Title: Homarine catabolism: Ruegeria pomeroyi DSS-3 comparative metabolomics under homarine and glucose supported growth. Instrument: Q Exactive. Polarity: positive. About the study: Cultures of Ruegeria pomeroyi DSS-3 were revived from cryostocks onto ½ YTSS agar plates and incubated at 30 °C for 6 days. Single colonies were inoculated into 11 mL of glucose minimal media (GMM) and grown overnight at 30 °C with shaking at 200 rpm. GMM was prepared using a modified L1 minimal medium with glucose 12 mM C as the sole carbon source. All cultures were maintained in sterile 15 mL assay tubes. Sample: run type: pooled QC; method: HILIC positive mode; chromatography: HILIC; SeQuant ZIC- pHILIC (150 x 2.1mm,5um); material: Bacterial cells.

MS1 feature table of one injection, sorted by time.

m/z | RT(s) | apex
107.9671 | 35 | 3.5e4
81.0453 | 36 | 8.0e4
91.0507 | 37 | 7.3e4
81.0453 | 42 | 7.4e4
105.0450 | 43 | 3.8e4
69.0454 | 44 | 1.8e4
84.0643 | 48 | 5.8e4
69.0454 | 53 | 1.9e4
91.0507 | 54 | 6.5e4
127.0728 | 56 | 3.8e4
426.7171 | 70 | 2.1e4
384.3582 | 71 | 2.1e4
158.1539 | 71 | 2.0e4
792.5737 | 71 | 3.9e4
135.1015 | 71 | 2.1e4
710.3577 | 71 | 2.0e4
244.2635 | 71 | 2.0e4
191.1640 | 71 | 1.9e4
256.1654 | 72 | 2.6e4
243.2066 | 72 | 1.9e4
541.2902 | 72 | 7.6e4
453.7404 | 72 | 4.7e4
136.0215 | 72 | 4.1e4
752.3690 | 72 | 3.2e4
208.1696 | 72 | 2.6e4
426.2150 | 73 | 6.1e4
60.0581 | 73 | 5.1e4
597.2944 | 73 | 3.2e4
418.7316 | 73 | 2.6e4
596.3767 | 73 | 2.3e4
297.1918 | 73 | 2.2e4
192.1747 | 73 | 1.9e4
453.2365 | 73 | 9.3e4
624.3125 | 73 | 5.6e4
730.5316 | 73 | 5.2e4
253.1642 | 73 | 3.9e4
290.2685 | 73 | 3.7e4
554.1754 | 73 | 3.3e4
570.3829 | 73 | 3.2e4
88.1125 | 73 | 3.1e4
471.3353 | 73 | 2.5e4
460.2698 | 73 | 2.3e4
93.0452 | 73 | 2.0e4
164.1362 | 73 | 2.0e4
62.9824 | 73 | 2.0e4
105.0427 | 73 | 1.8e4
300.6999 | 73 | 1.2e5
672.4902 | 73 | 1.0e5
357.2143 | 73 | 5.2e4
599.3883 | 73 | 3.7e4
491.3729 | 73 | 3.5e4
250.9877 | 73 | 3.3e4
630.4393 | 73 | 3.0e4
712.3365 | 74 | 1.2e5
658.2895 | 74 | 6.2e4
93.0407 | 74 | 4.8e4
564.3161 | 74 | 3.4e4
788.5724 | 74 | 3.3e4
848.6300 | 74 | 2.5e4
818.4288 | 74 | 1.3e5
613.3265 | 74 | 4.8e4
433.3315 | 74 | 4.2e4
570.4218 | 74 | 3.7e4
462.3534 | 74 | 3.3e4
584.3999 | 74 | 3.2e4
644.4556 | 74 | 3.2e4
624.3592 | 74 | 2.3e4
84.0574 | 74 | 2.1e4
84.0642 | 74 | 1.1e5
698.3576 | 74 | 9.6e4
615.4497 | 74 | 7.1e4
694.3269 | 74 | 6.4e4
492.3232 | 74 | 4.3e4
315.2040 | 74 | 3.1e4
329.2799 | 74 | 2.2e4
315.3004 | 74 | 1.9e4
870.4309 | 74 | 1.9e4
790.5876 | 74 | 7.2e4
497.3525 | 74 | 3.4e4
543.3930 | 75 | 3.8e4
819.4304 | 75 | 3.0e4
104.0372 | 75 | 2.3e4
133.0760 | 75 | 2.2e4
512.3434 | 75 | 5.6e4
554.3881 | 75 | 4.7e4
700.3742 | 75 | 3.9e4
152.0473 | 75 | 3.3e4
468.2951 | 75 | 3.3e4
179.1622 | 75 | 3.3e4
663.3347 | 75 | 2.8e4
512.3221 | 75 | 2.7e4
66.0345 | 75 | 2.6e4
474.2672 | 75 | 1.7e4
176.1392 | 75 | 4.6e4
658.4713 | 75 | 3.7e4
69.0454 | 75 | 3.2e4
645.2742 | 75 | 3.0e4
289.1756 | 75 | 2.7e4
540.3016 | 76 | 1.0e5
91.0295 | 76 | 8.1e4
508.2384 | 76 | 7.5e4
390.7243 | 76 | 7.5e4
468.3164 | 76 | 7.4e4
551.2701 | 76 | 7.1e4
681.3447 | 76 | 6.6e4
600.3210 | 76 | 6.2e4
673.4910 | 76 | 5.7e4
668.3469 | 76 | 4.1e4
426.3415 | 76 | 3.9e4
570.3823 | 76 | 3.3e4
658.3219 | 76 | 3.2e4
126.0663 | 76 | 2.7e4
542.3890 | 76 | 1.1e5
514.3579 | 76 | 8.6e4
656.3482 | 76 | 6.5e4
791.5914 | 76 | 3.3e4
139.0177 | 76 | 3.1e4
335.0100 | 76 | 2.7e4
134.0964 | 76 | 2.2e4
164.1433 | 76 | 1.4e5
557.4099 | 76 | 1.2e5
512.3792 | 76 | 1.1e5
596.2908 | 76 | 6.4e4
462.3230 | 76 | 5.1e4
526.3572 | 76 | 4.9e4
432.2743 | 76 | 4.6e4
460.3070 | 76 | 3.3e4
520.3636 | 76 | 2.6e4
486.2852 | 76 | 2.4e4
528.3733 | 76 | 9.0e4
496.3468 | 76 | 8.1e4
506.3491 | 76 | 6.8e4
564.7911 | 76 | 6.8e4
571.8315 | 76 | 6.6e4
540.3734 | 76 | 5.9e4
600.4297 | 76 | 4.6e4
564.3901 | 76 | 4.4e4
572.4006 | 76 | 4.4e4
113.0711 | 76 | 3.5e4
67.0422 | 76 | 3.0e4
612.3219 | 77 | 1.2e5
589.2246 | 77 | 4.4e4
486.3639 | 77 | 3.7e4
454.2802 | 77 | 3.4e4
462.2849 | 77 | 2.4e4
430.2434 | 77 | 2.3e4
482.3328 | 77 | 1.1e5
432.3122 | 77 | 4.4e4
433.2403 | 77 | 4.0e4
396.3946 | 77 | 3.2e4
226.1800 | 77 | 3.1e4
142.1983 | 77 | 1.8e4
455.3400 | 77 | 1.3e5
542.2796 | 77 | 4.7e4
630.2966 | 77 | 3.9e4
315.3001 | 77 | 3.4e4
136.0756 | 77 | 3.3e4
584.3251 | 77 | 3.3e4
334.2009 | 77 | 3.2e4
410.3108 | 77 | 2.5e4
125.0822 | 77 | 2.3e4
597.3290 | 78 | 1.2e5
80.0500 | 78 | 7.2e4
425.2937 | 78 | 4.5e4
628.3155 | 78 | 3.8e4
536.1637 | 78 | 3.6e4
198.1487 | 78 | 3.6e4
148.1119 | 78 | 3.5e4
536.2313 | 78 | 3.0e4
252.1657 | 78 | 8.2e4
446.2917 | 78 | 7.9e4
763.4138 | 78 | 6.2e4
265.1959 | 78 | 3.9e4
82.0531 | 78 | 3.9e4
274.2737 | 78 | 4.3e4
700.3748 | 78 | 2.6e4
557.2990 | 78 | 8.0e4
415.2108 | 78 | 6.9e4
427.3088 | 78 | 6.7e4
458.2530 | 78 | 5.7e4
611.3284 | 78 | 5.7e4
481.2469 | 78 | 5.6e4
602.3002 | 78 | 4.8e4
588.3151 | 78 | 4.8e4
460.2696 | 78 | 4.0e4
482.3693 | 78 | 3.9e4
198.1277 | 78 | 3.8e4
505.2386 | 78 | 3.1e4
123.8381 | 78 | 2.5e4
229.1988 | 78 | 2.3e4
394.2430 | 79 | 1.2e5
538.2860 | 79 | 1.1e5
502.3842 | 79 | 6.5e4
424.3054 | 79 | 5.0e4
614.2992 | 79 | 4.5e4
598.3313 | 79 | 3.6e4
529.3759 | 79 | 3.2e4
98.9845 | 79 | 2.9e4
582.2748 | 79 | 2.2e4
397.1465 | 79 | 7.6e4
